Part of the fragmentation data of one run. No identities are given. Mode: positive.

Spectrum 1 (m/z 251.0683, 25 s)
85.026(222)
87.044(208)
92.017(184)
123.002(189)
138.056(321)
147.115(231)
163.042(265)
171.001(326)
186.073(217)
189.062(302)
221.068(198)
230.068(246)
236.045(231)
251.069(10000)

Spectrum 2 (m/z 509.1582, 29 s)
177.056(1475)
229.087(511)
245.115(785)
251.067(4146)
252.070(690)
259.095(499)
265.083(607)
265.155(1274)
269.079(1310)
281.079(10000)
282.082(1689)
289.090(820)
299.088(2245)
300.090(470)

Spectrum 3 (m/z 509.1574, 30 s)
136.060(530)
177.054(1103)
229.088(392)
245.117(637)
251.070(4436)
252.071(630)
265.085(448)
265.156(1299)
268.107(592)
269.079(847)
281.079(10000)
282.082(1733)
289.092(815)
299.088(2479)

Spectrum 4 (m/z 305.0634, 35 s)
85.029(2878)
144.048(1919)
158.059(2122)
177.055(10000)
203.021(1541)
229.087(5088)
230.089(3372)
248.143(1483)
259.100(2094)
272.065(1454)
286.112(1599)
290.082(3022)
303.110(3110)
305.067(8574)

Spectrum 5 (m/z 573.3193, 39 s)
81.032(1953)
125.058(2216)
183.099(508)
243.172(3398)
244.179(831)
251.068(525)
289.090(494)
305.062(1127)
327.160(1349)
328.162(706)
345.241(10000)
346.242(1819)
349.141(3804)
571.154(659)

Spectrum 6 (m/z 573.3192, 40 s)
81.030(1620)
125.057(2046)
183.097(666)
229.087(656)
243.170(2686)
244.175(836)
259.097(724)
305.065(496)
327.161(1732)
328.173(535)
345.240(10000)
346.245(2583)
349.140(3262)
571.149(541)

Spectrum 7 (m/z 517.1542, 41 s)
177.061(782)
188.072(782)
189.055(1057)
229.049(719)
229.087(1620)
243.104(1620)
245.118(460)
259.097(10000)
260.094(730)
289.088(3142)
355.103(663)
471.145(463)
515.136(1287)
517.156(4297)

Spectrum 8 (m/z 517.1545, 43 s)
188.069(613)
189.054(609)
205.049(673)
205.098(677)
229.045(590)
229.086(654)
243.102(1670)
245.119(574)
259.096(10000)
260.100(1176)
289.089(2311)
355.106(562)
515.138(1566)
517.152(5039)

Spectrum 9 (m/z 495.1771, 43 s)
145.030(522)
177.055(6655)
178.058(537)
229.090(1648)
251.069(4333)
252.075(893)
265.084(10000)
265.154(6211)
266.085(1924)
266.157(955)
267.042(518)
267.100(5215)
268.102(1610)
269.082(836)

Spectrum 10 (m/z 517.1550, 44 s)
188.070(822)
192.036(357)
205.048(484)
205.098(754)
229.049(556)
243.048(361)
243.101(1989)
259.097(10000)
260.097(1967)
287.074(891)
289.089(2454)
355.101(591)
515.138(1355)
517.153(5449)

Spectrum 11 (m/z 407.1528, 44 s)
112.082(562)
141.028(586)
156.068(529)
162.021(513)
162.056(2460)
166.088(1132)
177.054(619)
195.019(643)
229.086(1351)
233.025(554)
243.079(562)
248.057(505)
405.178(733)
407.153(10000)

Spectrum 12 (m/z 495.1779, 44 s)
177.054(4250)
178.060(829)
187.038(487)
211.095(543)
229.088(1384)
251.066(2966)
252.073(455)
265.085(10000)
265.155(6221)
266.087(1770)
266.161(938)
267.041(700)
267.100(3271)
268.102(877)

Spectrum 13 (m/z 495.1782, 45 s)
145.028(1301)
166.085(576)
177.055(5234)
229.089(627)
251.070(3279)
252.070(509)
265.085(10000)
265.153(6045)
266.088(1085)
267.040(592)
267.099(4280)
268.104(1069)
269.084(702)
285.113(734)

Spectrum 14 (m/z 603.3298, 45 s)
81.032(3623)
125.058(2837)
177.056(1664)
229.048(1521)
243.174(4409)
244.179(1428)
259.101(1959)
281.061(1102)
289.093(1949)
327.157(2683)
328.166(1816)
345.242(10000)
346.246(2418)
349.142(3459)

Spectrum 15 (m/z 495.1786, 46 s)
145.028(1329)
166.085(984)
177.055(5576)
178.057(743)
229.087(1592)
251.069(3088)
265.085(10000)
265.155(5815)
266.092(786)
266.161(1210)
267.099(6104)
268.102(1063)
269.078(612)
285.110(670)

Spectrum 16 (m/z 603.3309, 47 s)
81.032(2383)
125.057(2141)
219.138(1469)
229.089(3455)
243.173(7012)
281.074(4370)
282.088(1503)
289.119(1486)
327.166(2937)
344.097(1693)
345.244(10000)
346.243(4578)
349.144(5786)
350.151(2124)

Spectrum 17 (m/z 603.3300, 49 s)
81.030(1292)
125.056(2145)
172.053(1050)
183.099(957)
221.028(888)
229.083(1846)
243.178(2917)
244.178(1499)
259.096(1649)
289.099(1626)
327.159(2087)
345.241(10000)
346.244(2238)
349.138(4429)

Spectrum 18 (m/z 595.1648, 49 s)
175.042(3521)
177.052(6548)
229.089(4604)
259.098(3389)
265.155(7729)
266.159(3125)
325.069(6445)
337.058(5459)
349.073(3782)
349.141(10000)
379.088(3521)
475.119(4177)
559.141(4934)
577.159(5034)

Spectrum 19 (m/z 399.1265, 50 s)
127.040(1161)
145.047(1101)
163.059(1666)
177.055(10000)
178.055(1503)
218.083(2678)
235.118(2188)
298.087(1235)
349.057(1220)
378.102(1101)
386.110(2664)
397.068(1146)
397.170(2084)
399.129(7056)

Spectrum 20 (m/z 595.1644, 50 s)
177.055(3623)
229.088(5615)
259.091(4224)
265.153(4578)
266.157(2834)
325.070(5640)
337.055(5205)
339.080(2615)
349.142(10000)
379.090(3950)
439.096(2671)
457.114(5884)
559.151(3406)
577.158(5176)

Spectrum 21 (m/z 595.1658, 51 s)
145.031(5664)
177.055(7749)
207.065(3413)
259.098(5254)
265.156(3345)
266.160(6348)
325.065(3687)
337.070(10000)
349.141(8633)
350.146(3823)
457.115(6621)
475.116(3481)
577.160(5767)
578.170(4131)

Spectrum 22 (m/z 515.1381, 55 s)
188.070(847)
189.054(587)
205.046(873)
217.047(635)
229.050(500)
229.087(556)
243.050(495)
243.105(1473)
259.097(10000)
260.098(1735)
289.091(4023)
353.081(635)
471.150(1004)
515.140(3376)

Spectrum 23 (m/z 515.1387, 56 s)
188.070(1608)
189.055(612)
205.098(1064)
217.050(526)
227.071(1038)
229.083(853)
243.100(1633)
259.097(10000)
260.103(1055)
267.089(439)
287.074(689)
289.091(2693)
513.159(603)
515.142(3037)

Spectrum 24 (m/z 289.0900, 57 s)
172.075(1519)
175.037(1484)
187.038(1416)
200.072(1484)
202.086(1473)
229.087(10000)
230.115(2566)
243.045(1416)
244.136(1760)
251.072(5430)
266.069(4211)
269.084(1703)
275.077(2186)
289.089(8149)

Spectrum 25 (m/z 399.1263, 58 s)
85.029(479)
145.048(436)
175.063(449)
177.055(2883)
234.113(496)
235.119(675)
260.129(414)
307.166(628)
361.177(393)
373.050(543)
379.178(393)
397.073(684)
397.193(825)
399.127(10000)

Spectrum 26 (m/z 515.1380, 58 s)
188.071(692)
205.049(586)
205.098(984)
217.045(504)
229.086(917)
243.051(494)
259.097(10000)
260.100(2328)
267.082(840)
287.073(802)
288.081(523)
289.091(2386)
513.159(610)
515.135(4795)

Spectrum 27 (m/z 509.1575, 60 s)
145.030(432)
169.047(434)
177.054(1051)
185.044(622)
251.068(4314)
252.072(491)
265.084(526)
265.154(1411)
266.159(476)
269.076(695)
281.080(10000)
282.081(2012)
299.090(1503)
300.095(482)

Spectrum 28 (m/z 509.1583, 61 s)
145.027(489)
169.051(1187)
177.054(1530)
229.090(360)
251.068(3896)
252.069(751)
265.157(2323)
266.158(365)
269.075(886)
281.080(10000)
282.082(1808)
299.091(2439)
300.094(490)
345.241(365)

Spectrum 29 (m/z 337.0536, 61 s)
105.032(789)
120.083(291)
127.037(181)
133.962(278)
158.062(771)
176.072(1214)
229.089(291)
230.091(303)
233.078(194)
235.115(232)
259.097(236)
272.034(215)
319.042(228)
337.054(10000)

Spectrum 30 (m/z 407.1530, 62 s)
145.027(254)
160.075(296)
162.054(1132)
163.055(208)
177.054(643)
199.037(438)
211.100(232)
229.085(383)
230.089(247)
233.026(308)
235.094(281)
243.061(272)
405.173(576)
407.154(10000)

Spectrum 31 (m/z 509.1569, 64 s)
145.030(517)
177.054(2893)
185.043(369)
251.069(5464)
252.070(994)
265.087(405)
265.154(2634)
267.094(410)
269.080(1273)
281.078(10000)
282.082(1523)
283.088(553)
299.090(2098)
345.245(563)

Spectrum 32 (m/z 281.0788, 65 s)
81.068(995)
85.028(1389)
97.027(1065)
145.058(926)
216.071(903)
221.100(1573)
229.087(972)
237.116(903)
238.110(1528)
246.067(972)
247.072(1273)
263.066(903)
270.087(1088)
281.078(10000)

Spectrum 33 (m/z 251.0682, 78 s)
84.082(1290)
91.053(1166)
125.024(1166)
125.089(1191)
133.102(1439)
137.062(1787)
177.053(1713)
178.059(1290)
189.079(1638)
191.079(1266)
195.076(1315)
205.070(1836)
235.216(1315)
251.071(10000)

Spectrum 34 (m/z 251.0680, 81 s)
133.106(851)
145.051(1064)
177.054(1241)
178.058(1259)
191.066(833)
195.061(2252)
195.106(851)
205.093(1578)
213.072(886)
218.081(869)
232.096(1508)
234.112(1205)
235.129(975)
251.066(10000)

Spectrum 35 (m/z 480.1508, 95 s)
150.092(2266)
151.039(1803)
189.078(2878)
190.085(1881)
195.100(1638)
232.097(8706)
233.097(1440)
234.111(2915)
251.068(10000)
252.073(1367)
269.080(1921)
394.146(1788)
462.179(832)
480.150(4597)

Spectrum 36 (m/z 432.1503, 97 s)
138.054(3496)
156.067(1918)
166.051(5605)
172.074(1804)
177.054(1582)
184.061(10000)
202.086(3760)
226.076(1665)
256.134(5132)
274.146(1761)
292.080(1339)
310.092(5024)
328.104(6104)
432.151(8345)

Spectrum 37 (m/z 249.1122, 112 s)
115.055(1055)
118.068(729)
120.081(8735)
129.068(1287)
144.057(843)
146.060(2896)
158.074(664)
159.079(1956)
166.087(823)
187.074(1063)
188.072(2220)
204.078(737)
206.082(6304)
249.114(10000)

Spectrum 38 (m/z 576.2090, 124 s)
145.029(1566)
147.043(1897)
175.039(3982)
177.054(2328)
190.084(2015)
207.066(10000)
234.112(9873)
243.169(1802)
251.091(1514)
345.239(3113)
349.142(4636)
557.214(1420)
573.247(3250)
576.211(8525)

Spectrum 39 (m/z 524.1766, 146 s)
137.060(2007)
163.075(773)
204.064(2766)
205.069(726)
207.064(1111)
226.087(1099)
228.067(667)
258.113(3884)
259.116(880)
276.124(6318)
277.127(1606)
295.130(758)
327.161(1625)
524.177(10000)

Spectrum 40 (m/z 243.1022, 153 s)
129.069(676)
131.050(3804)
145.067(621)
159.043(962)
173.060(1333)
175.039(1809)
187.039(2134)
188.082(581)
189.055(5000)
201.056(1307)
213.055(646)
215.071(596)
228.078(546)
243.104(10000)

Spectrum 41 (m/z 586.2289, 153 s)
119.049(544)
147.043(903)
174.091(1016)
175.039(2430)
200.107(934)
207.065(3604)
208.070(429)
218.117(4902)
219.121(677)
228.102(503)
336.144(396)
380.171(9058)
381.173(2194)
586.230(10000)

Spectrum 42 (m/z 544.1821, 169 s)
145.027(1429)
147.044(956)
158.060(2625)
175.039(3372)
176.071(8306)
177.055(5391)
207.065(7915)
208.066(963)
264.122(901)
338.122(901)
420.166(2803)
541.231(1521)
542.229(1199)
544.185(10000)

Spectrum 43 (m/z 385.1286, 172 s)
137.060(7383)
165.092(1943)
167.071(4558)
180.081(2156)
201.054(7456)
201.081(2367)
207.067(10000)
215.069(1837)
265.087(1873)
327.171(2510)
335.086(1943)
355.107(1873)
357.101(1873)
367.115(2191)

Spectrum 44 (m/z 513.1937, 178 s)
127.039(397)
161.095(455)
176.072(589)
201.055(394)
205.051(464)
207.067(403)
259.095(528)
282.085(620)
365.149(485)
367.134(623)
409.148(693)
427.157(8096)
428.162(2023)
513.195(10000)

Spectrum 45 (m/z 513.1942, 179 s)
190.086(445)
207.066(831)
231.103(355)
252.071(333)
259.095(764)
281.082(462)
282.076(333)
300.093(319)
367.143(409)
409.154(660)
427.158(6338)
428.162(1183)
511.239(341)
513.194(10000)

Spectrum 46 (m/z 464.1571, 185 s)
241.073(1211)
242.079(748)
269.069(1465)
269.103(703)
284.128(2983)
285.131(1077)
287.078(3372)
299.093(726)
301.073(890)
302.103(9941)
302.139(10000)
303.108(1875)
303.142(2581)
464.158(7046)

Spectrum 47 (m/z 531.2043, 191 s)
147.045(908)
165.091(685)
175.039(3521)
192.067(997)
201.056(702)
207.066(10000)
207.103(1110)
208.069(1038)
259.097(865)
335.092(1203)
367.121(1058)
369.115(1517)
372.109(785)
385.129(948)

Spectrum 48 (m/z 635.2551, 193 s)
145.029(3196)
147.044(2554)
151.039(5083)
161.095(2678)
165.092(2068)
175.040(4695)
177.055(4473)
207.066(10000)
207.100(1993)
219.104(4092)
351.143(2046)
367.115(3123)
371.120(3809)
633.232(2448)

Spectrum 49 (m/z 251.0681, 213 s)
86.087(691)
105.035(1301)
111.079(630)
123.040(610)
125.057(671)
132.094(691)
137.136(712)
147.120(833)
171.020(589)
173.109(712)
179.072(589)
210.088(833)
233.067(651)
251.068(10000)

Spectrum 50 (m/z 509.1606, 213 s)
162.054(1290)
177.054(1593)
251.069(5640)
252.072(1411)
258.076(3970)
273.065(1313)
281.080(9170)
289.054(2595)
299.091(1902)
423.126(6196)
424.131(2158)
506.169(1766)
507.222(5156)
509.167(10000)

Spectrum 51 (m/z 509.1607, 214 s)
175.074(924)
251.067(4631)
258.078(1093)
265.085(1678)
269.083(1335)
273.060(829)
281.080(10000)
282.086(1450)
299.090(2198)
300.097(890)
423.126(3291)
506.167(1153)
507.222(2306)
509.160(5083)

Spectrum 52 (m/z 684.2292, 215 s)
116.051(378)
134.060(10000)
135.063(958)
137.059(404)
152.070(454)
201.051(359)
207.066(580)
296.113(1915)
303.076(419)
318.089(321)
325.111(340)
375.110(545)
377.658(500)
684.230(1573)

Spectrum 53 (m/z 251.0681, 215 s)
81.071(1140)
86.061(1169)
132.057(1169)
176.043(877)
178.046(409)
193.093(906)
211.162(789)
251.072(10000)

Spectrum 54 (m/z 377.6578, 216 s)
268.103(326)
284.131(277)
313.142(471)
319.119(339)
345.140(346)
353.650(606)
354.149(290)
355.153(310)
362.651(491)
363.667(270)
368.655(975)
369.157(929)
375.115(283)
377.658(10000)

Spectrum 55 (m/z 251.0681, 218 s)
83.019(965)
109.098(789)
118.068(936)
119.083(1783)
122.106(965)
137.021(1024)
156.077(1140)
187.096(1169)
190.078(877)
205.117(906)
211.071(818)
217.048(936)
233.098(965)
251.069(10000)

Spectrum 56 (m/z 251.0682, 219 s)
77.038(867)
83.050(753)
85.065(731)
126.844(251)
136.126(936)
154.076(434)
159.120(616)
175.076(1141)
189.127(571)
205.158(913)
206.082(913)
221.045(1050)
229.051(502)
251.070(10000)

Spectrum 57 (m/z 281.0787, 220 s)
143.047(854)
151.071(930)
159.115(854)
166.094(980)
187.061(829)
193.085(1030)
194.084(1282)
220.151(1482)
221.054(829)
237.055(930)
240.086(955)
248.131(1583)
261.039(1005)
281.078(10000)

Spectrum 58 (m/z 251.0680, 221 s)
85.027(1212)
117.089(1246)
121.099(1145)
123.117(1549)
135.126(875)
145.066(977)
145.102(1279)
194.092(1179)
205.123(1077)
207.049(606)
249.121(1179)
249.144(1044)
251.067(10000)

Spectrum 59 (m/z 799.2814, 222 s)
137.059(10000)
167.071(7441)
177.055(1713)
201.055(4185)
213.055(2827)
219.066(2129)
325.109(1458)
337.106(1746)
351.121(1754)
353.103(4197)
355.118(4080)
367.118(4060)
369.135(4287)
533.181(3152)

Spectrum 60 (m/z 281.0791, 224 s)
135.055(1199)
141.025(1035)
148.055(845)
175.044(981)
178.089(981)
237.085(845)
245.121(1281)
257.103(1335)
265.085(981)
265.183(790)
266.071(899)
266.155(1417)
271.090(981)
281.080(10000)

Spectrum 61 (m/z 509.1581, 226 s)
161.130(433)
165.092(3137)
178.057(730)
196.079(464)
251.069(4617)
252.072(1064)
265.087(656)
267.107(538)
269.083(1126)
281.079(10000)
282.082(1250)
289.047(576)
299.092(1677)
507.220(3169)

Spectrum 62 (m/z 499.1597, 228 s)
137.059(1355)
167.071(1311)
181.051(1428)
219.180(1193)
229.085(1724)
243.102(1428)
259.096(4153)
321.078(2460)
331.096(2047)
379.120(5537)
411.254(1605)
445.148(1620)
497.241(1223)
499.159(10000)

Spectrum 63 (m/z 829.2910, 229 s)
137.059(6631)
167.070(10000)
177.053(4434)
201.054(5718)
335.090(4102)
353.102(6450)
355.117(5210)
365.103(8262)
367.119(6919)
377.100(5264)
383.112(3821)
413.127(7197)
533.180(4939)
563.190(4678)

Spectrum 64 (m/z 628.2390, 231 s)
167.069(2888)
175.039(1477)
177.057(1667)
188.071(1998)
207.064(4673)
208.071(1749)
209.081(3357)
211.101(1043)
242.118(9561)
243.120(1697)
260.130(1962)
295.063(1014)
383.117(1484)
628.240(10000)

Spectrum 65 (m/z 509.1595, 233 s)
121.100(2374)
165.091(10000)
166.096(1245)
178.049(5078)
179.057(1621)
251.069(2969)
265.089(1382)
281.080(9131)
282.086(1929)
299.088(1187)
383.675(1929)
384.182(1998)
489.210(1393)
507.226(2842)

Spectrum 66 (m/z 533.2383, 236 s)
145.027(2061)
175.042(1144)
177.054(10000)
178.053(997)
185.134(1063)
207.065(3381)
244.060(7168)
259.094(1696)
272.056(6025)
288.083(1208)
325.226(1224)
422.124(1322)
448.102(4153)
449.109(1208)

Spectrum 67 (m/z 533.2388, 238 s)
145.100(4885)
177.057(10000)
207.064(5215)
244.063(6753)
259.098(5542)
268.097(4951)
272.057(7769)
288.090(9507)
302.068(7212)
325.218(6230)
369.099(8457)
374.123(5312)
448.107(9082)
533.234(3640)

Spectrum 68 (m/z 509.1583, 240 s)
109.027(780)
137.060(541)
165.089(3135)
177.055(780)
189.060(549)
251.068(4448)
252.075(715)
265.082(1617)
269.079(1783)
281.080(10000)
282.082(1588)
289.050(527)
299.090(2448)
507.221(2405)

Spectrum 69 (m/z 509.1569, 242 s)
109.102(1147)
135.117(613)
165.090(1165)
177.059(850)
251.067(3528)
252.061(639)
269.082(1025)
281.080(10000)
282.083(2277)
299.090(1445)
463.211(648)
463.237(692)
489.198(788)
507.224(7197)

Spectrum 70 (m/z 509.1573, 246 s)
165.089(1942)
166.092(524)
251.066(3403)
252.073(693)
259.099(862)
265.082(676)
265.139(404)
269.080(753)
270.081(469)
281.079(10000)
282.083(611)
299.089(1609)
463.225(420)
507.226(2379)

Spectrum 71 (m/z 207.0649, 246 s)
119.049(4304)
121.066(1076)
123.085(1027)
123.966(880)
124.122(1076)
129.033(1687)
135.043(856)
147.045(3618)
149.022(2910)
149.060(1002)
164.050(1418)
175.040(8237)
176.049(1809)
207.067(10000)

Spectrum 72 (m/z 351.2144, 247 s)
84.962(145)
121.101(141)
190.093(162)
233.131(245)
236.106(157)
255.155(149)
271.112(157)
300.139(153)
315.126(157)
320.164(220)
331.126(149)
349.049(207)
349.143(1749)
351.214(10000)

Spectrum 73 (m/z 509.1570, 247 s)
91.052(892)
165.093(992)
167.068(427)
191.083(446)
207.067(433)
251.070(3726)
252.070(1074)
265.084(1570)
269.020(452)
269.079(1024)
281.078(10000)
282.081(2406)
299.093(2085)
507.221(1677)

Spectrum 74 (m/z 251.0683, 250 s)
107.086(1177)
120.080(1066)
122.054(772)
135.072(1103)
166.087(845)
171.118(1323)
213.124(1103)
229.075(2793)
232.144(809)
233.109(1434)
233.197(1177)
235.175(588)
241.092(625)
251.072(10000)

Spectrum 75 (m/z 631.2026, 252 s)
270.075(2527)
307.156(2219)
349.108(5791)
350.112(1482)
375.124(1495)
379.118(10000)
380.121(1390)
403.115(2917)
445.126(2135)
481.145(2213)
499.158(9321)
500.163(3159)
629.305(1794)
631.205(3538)

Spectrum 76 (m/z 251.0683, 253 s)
79.056(699)
85.023(616)
107.084(366)
113.041(433)
134.058(482)
135.114(682)
153.074(433)
159.030(449)
173.095(616)
177.139(665)
193.117(582)
208.810(882)
249.118(433)
251.068(10000)

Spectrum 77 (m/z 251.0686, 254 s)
99.044(466)
125.096(466)
137.061(839)
163.106(909)
172.094(676)
182.105(1142)
233.117(606)
233.157(886)
238.053(513)
251.068(10000)

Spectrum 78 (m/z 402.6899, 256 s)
130.065(1533)
131.068(154)
170.063(173)
331.160(99)
332.151(117)
338.159(170)
338.666(94)
339.159(318)
353.168(327)
353.669(146)
360.179(120)
388.690(273)
389.191(156)
402.690(10000)

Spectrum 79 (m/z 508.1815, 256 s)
127.041(326)
146.061(362)
148.038(500)
174.055(458)
204.065(9658)
205.067(626)
251.068(540)
260.129(10000)
261.132(1478)
262.137(477)
281.081(774)
395.211(273)
422.179(593)
508.182(5166)

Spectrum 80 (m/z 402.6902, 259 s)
130.064(1740)
153.021(501)
154.074(604)
167.072(450)
177.047(391)
179.035(494)
235.079(383)
314.068(391)
335.129(619)
339.159(671)
353.174(383)
389.699(435)
400.244(405)
402.691(10000)

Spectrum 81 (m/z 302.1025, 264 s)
137.060(248)
153.073(251)
170.058(374)
198.053(1024)
212.071(364)
226.049(554)
241.073(2981)
242.043(258)
242.079(283)
269.068(2603)
272.055(724)
287.081(3596)
288.082(322)
302.104(10000)

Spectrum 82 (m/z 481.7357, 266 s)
217.160(612)
223.094(2311)
224.099(532)
251.068(10000)
252.070(2391)
253.071(370)
269.078(1617)
270.083(595)
292.097(387)
349.663(364)
371.673(890)
466.726(653)
472.735(381)
481.737(5771)

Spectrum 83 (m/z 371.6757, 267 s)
208.078(615)
271.062(875)
284.117(596)
286.081(2106)
327.154(666)
327.652(1445)
340.657(761)
342.075(717)
349.666(1586)
359.075(640)
360.082(1509)
362.671(875)
363.171(590)
371.676(10000)

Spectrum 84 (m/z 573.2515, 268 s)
81.031(402)
125.056(660)
183.096(253)
243.171(715)
244.172(147)
325.121(147)
327.159(258)
343.137(236)
345.243(2069)
346.244(334)
349.140(892)
350.136(268)
501.226(262)
573.251(10000)

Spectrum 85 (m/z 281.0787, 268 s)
83.048(948)
149.055(898)
163.038(1322)
165.056(923)
165.090(898)
177.053(798)
219.060(798)
219.108(823)
227.115(798)
248.968(798)
263.164(823)
269.073(798)
273.094(1222)
281.081(10000)

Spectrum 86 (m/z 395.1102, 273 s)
113.058(544)
117.079(599)
139.038(558)
153.014(544)
201.006(1428)
219.147(626)
220.118(571)
262.092(667)
322.107(1116)
344.101(871)
365.071(966)
380.160(585)
385.136(735)
395.113(10000)

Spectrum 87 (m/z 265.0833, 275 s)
115.037(1305)
135.059(1305)
137.100(1462)
145.027(1146)
146.028(1542)
177.055(6797)
178.045(1226)
195.181(1462)
200.059(2411)
217.083(2490)
246.124(1186)
263.162(3083)
263.198(1305)
265.083(10000)

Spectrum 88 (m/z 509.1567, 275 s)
167.079(520)
185.121(623)
240.064(602)
251.068(5098)
252.075(513)
265.085(909)
269.078(609)
281.080(10000)
282.082(1758)
299.090(1422)
322.101(787)
422.663(445)
491.200(554)
507.214(588)

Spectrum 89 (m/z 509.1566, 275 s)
167.070(706)
187.113(436)
251.068(4568)
252.069(684)
265.084(829)
267.097(458)
269.082(996)
281.039(560)
281.078(10000)
282.078(931)
299.090(1433)
300.093(516)
491.217(749)
507.214(575)

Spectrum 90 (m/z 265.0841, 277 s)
113.066(1577)
134.063(1470)
140.062(1183)
151.015(1613)
156.155(1255)
159.105(1147)
163.056(1542)
177.055(3872)
209.082(1183)
212.092(1542)
239.126(1577)
239.986(1255)
263.159(2007)
265.083(10000)

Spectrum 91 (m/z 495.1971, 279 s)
95.049(956)
163.075(983)
229.084(1302)
244.062(2617)
251.066(2396)
265.082(10000)
266.089(886)
267.103(5293)
272.053(4170)
273.062(1552)
274.070(1606)
492.166(1718)
493.173(1053)
495.202(5552)

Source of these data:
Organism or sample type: Citrus sinensis
Instrument: maXis 4G
Preparation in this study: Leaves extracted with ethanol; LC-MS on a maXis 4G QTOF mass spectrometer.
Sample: material: leaf; extract: ethanol; method: maXis 4G LC-MS
Title: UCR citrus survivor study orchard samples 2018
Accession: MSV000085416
